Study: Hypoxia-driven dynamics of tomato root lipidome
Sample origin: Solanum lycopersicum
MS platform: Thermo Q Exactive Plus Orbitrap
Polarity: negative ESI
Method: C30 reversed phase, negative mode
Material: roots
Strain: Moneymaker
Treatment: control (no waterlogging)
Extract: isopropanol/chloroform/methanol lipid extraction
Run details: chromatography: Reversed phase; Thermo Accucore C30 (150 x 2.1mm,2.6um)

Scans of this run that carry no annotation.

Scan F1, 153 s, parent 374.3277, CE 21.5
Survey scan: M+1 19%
	58.380   93
	60.329   98
	69.591   620
	69.595   999
	78.764   95
	79.490   103
	196.026   127
	211.281   113
	364.150   109

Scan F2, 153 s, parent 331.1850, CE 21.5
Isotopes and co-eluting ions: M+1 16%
	61.022   12
	69.078   13
	125.104   14
	147.055   60
	162.024   62
	163.033   494
	165.028   40
	166.981   14
	167.973   15
	168.978   13
	180.083   12
	240.824   23
	269.203   15
	303.190   252
	331.185   999

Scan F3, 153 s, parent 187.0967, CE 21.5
	50.048   25
	59.012   24
	98.938   38
	99.924   52
	113.925   80
	115.920   33
	116.927   40
	125.096   463
	142.897   54
	143.898   74
	158.892   71
	159.893   95
	169.088   30
	187.097   999

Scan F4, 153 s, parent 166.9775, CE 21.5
	100.999   5
	124.131   5
	135.009   9
	166.981   999

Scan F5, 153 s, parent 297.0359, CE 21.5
	272.779   18
	297.035   999

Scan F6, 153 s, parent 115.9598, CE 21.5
	71.052   96
	99.924   999

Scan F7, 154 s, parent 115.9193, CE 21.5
	70.400   23
	99.924   120
	115.919   999

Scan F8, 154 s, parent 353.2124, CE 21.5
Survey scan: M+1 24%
	163.114   7
	177.091   10
	353.212   999

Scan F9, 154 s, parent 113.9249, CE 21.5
	68.994   135
	69.998   114
	97.930   115
	113.925   999

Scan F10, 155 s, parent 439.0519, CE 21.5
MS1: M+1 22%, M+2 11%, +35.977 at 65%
	68.994   59
	76.016   22
	112.984   707
	128.139   27
	162.025   49
	163.032   376
	165.979   33
	241.217   289
	242.222   47
	325.059   999
	365.843   26
	370.283   24
	387.794   26

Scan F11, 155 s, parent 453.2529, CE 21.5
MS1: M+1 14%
	55.899   8
	64.946   7
	163.032   21
	167.001   9
	189.795   7
	197.012   17
	199.923   7
	255.233   55
	322.736   9
	339.039   10
	453.253   999

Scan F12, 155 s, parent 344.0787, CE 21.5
	99.854   15
	99.924   32
	144.922   31
	147.920   21
	149.936   52
	163.032   35
	164.035   29
	193.926   38
	209.868   30
	249.777   17
	299.096   33
	307.767   16
	310.090   19
	316.193   18
	341.979   15
	344.078   999

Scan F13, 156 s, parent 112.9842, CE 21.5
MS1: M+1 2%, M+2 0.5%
	68.994   999
	70.576   13
	112.984   95

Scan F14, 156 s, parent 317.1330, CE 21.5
	53.008   15
	147.055   155
	162.025   132
	163.033   999
	216.034   12
	219.038   28
	219.059   530
	222.805   13
	255.186   59
	275.123   439
	283.181   14
	289.141   16
	289.174   582
	304.286   14
	317.134   149

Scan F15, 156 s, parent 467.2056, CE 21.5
	69.001   47
	163.033   999
	164.036   86
	165.028   194
	353.212   15

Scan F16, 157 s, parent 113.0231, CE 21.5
	68.994   999

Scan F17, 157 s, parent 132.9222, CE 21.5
	100.932   92
	115.919   999
	116.920   49
	132.922   210

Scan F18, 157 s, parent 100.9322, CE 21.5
	99.924   268
	100.902   5
	100.925   258
	100.932   999
	100.964   7

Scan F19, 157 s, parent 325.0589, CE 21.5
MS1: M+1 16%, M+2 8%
	161.017   8
	162.025   290
	163.033   151
	325.059   999

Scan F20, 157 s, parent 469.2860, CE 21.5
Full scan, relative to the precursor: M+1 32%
	131.060   999
	163.032   45
	164.036   16
	165.028   35
	337.217   336
	469.287   107

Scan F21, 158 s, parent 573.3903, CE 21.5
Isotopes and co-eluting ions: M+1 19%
	57.042   55
	97.915   21
	158.974   40
	163.033   142
	165.978   23
	288.293   811
	431.712   20
	513.369   999
	559.894   24

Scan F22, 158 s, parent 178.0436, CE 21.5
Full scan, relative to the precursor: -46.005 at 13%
	71.012   27
	84.989   35
	131.059   31
	134.874   177
	134.987   110
	145.040   76
	146.048   136
	150.953   44
	161.888   33
	162.025   700
	174.009   39
	178.043   999

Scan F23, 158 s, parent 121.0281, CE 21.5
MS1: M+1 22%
	60.032   26
	94.028   43
	98.997   24
	100.924   28
	113.021   24
	121.028   999

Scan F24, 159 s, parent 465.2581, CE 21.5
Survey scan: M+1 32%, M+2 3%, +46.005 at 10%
	163.033   999
	465.261   24

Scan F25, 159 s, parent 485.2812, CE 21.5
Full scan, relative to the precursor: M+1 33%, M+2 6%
	70.947   11
	112.984   51
	115.919   16
	131.060   31
	147.055   999
	158.974   38
	163.033   14
	337.186   11
	337.218   848
	485.282   124

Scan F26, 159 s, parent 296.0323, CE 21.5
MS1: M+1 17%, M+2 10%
	171.102   11
	195.138   13
	277.217   28
	278.221   10
	296.032   999

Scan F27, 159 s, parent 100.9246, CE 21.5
	99.924   308
	100.902   6
	100.925   267
	100.932   999
	100.965   7

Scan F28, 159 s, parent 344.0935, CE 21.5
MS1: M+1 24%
	54.974   29
	99.924   682
	100.039   106
	100.932   141
	115.919   384
	116.928   40
	144.922   532
	149.936   100
	163.032   56
	193.926   84
	209.867   48
	299.096   999
	308.262   37
	310.091   66

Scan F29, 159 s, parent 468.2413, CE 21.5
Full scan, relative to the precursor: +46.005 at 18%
	70.983   40
	131.060   26
	163.033   999
	164.036   378
	165.028   77
	166.032   28
	354.216   30
	468.238   62

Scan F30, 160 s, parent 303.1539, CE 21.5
	99.924   93
	100.932   49
	115.919   152
	116.927   70
	119.011   24
	144.922   124
	145.930   38
	147.055   111
	162.025   106
	163.032   701
	199.850   163
	200.858   252
	275.159   330
	303.154   999

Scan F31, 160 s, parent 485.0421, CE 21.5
	112.984   44
	115.919   16
	131.060   29
	147.055   999
	158.974   33
	163.032   17
	337.217   803

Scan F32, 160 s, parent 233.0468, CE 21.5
	57.033   18
	78.089   14
	83.048   50
	125.014   15
	136.973   15
	163.033   33
	188.942   28
	233.047   999

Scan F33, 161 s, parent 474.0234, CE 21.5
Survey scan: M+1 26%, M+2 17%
	134.006   26
	165.978   999
	474.023   418

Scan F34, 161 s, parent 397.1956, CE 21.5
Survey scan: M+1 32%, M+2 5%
	53.972   12
	101.059   70
	147.055   423
	153.091   69
	162.025   191
	163.033   999
	163.967   11
	247.092   56
	267.163   13
	295.128   211
	296.141   15
	300.719   13
	309.781   14
	311.122   353
	340.125   16
	353.207   32
	375.004   13
	379.162   15
	397.196   407

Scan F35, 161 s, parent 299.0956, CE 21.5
	77.075   5
	99.925   20
	100.926   6
	100.933   9
	115.919   23
	116.927   149
	139.965   6
	171.158   6
	255.106   23
	287.095   14
	299.096   999

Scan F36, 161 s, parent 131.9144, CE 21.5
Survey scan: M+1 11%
	70.877   23
	99.924   79
	100.932   56
	115.919   999

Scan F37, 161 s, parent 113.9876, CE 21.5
	68.994   995
	69.998   999
	97.930   875
	113.987   151

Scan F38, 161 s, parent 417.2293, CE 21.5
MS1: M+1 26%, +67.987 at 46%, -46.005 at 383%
	53.052   34
	68.983   999
	112.984   52
	163.033   228
	199.851   245
	200.858   115
	217.124   82
	236.758   35
	246.962   42
	371.222   938

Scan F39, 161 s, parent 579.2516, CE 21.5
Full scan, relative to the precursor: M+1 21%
	68.889   37
	68.994   161
	79.069   33
	112.984   999
	125.892   36
	126.941   34
	163.032   298
	165.028   72
	165.978   37
	293.248   38
	294.252   100
	519.328   187

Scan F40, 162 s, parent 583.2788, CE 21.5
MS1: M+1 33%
	59.967   58
	68.994   59
	112.984   999
	131.060   947
	157.116   57
	163.032   240
	337.217   307
	359.083   59
	469.288   395
	475.718   60
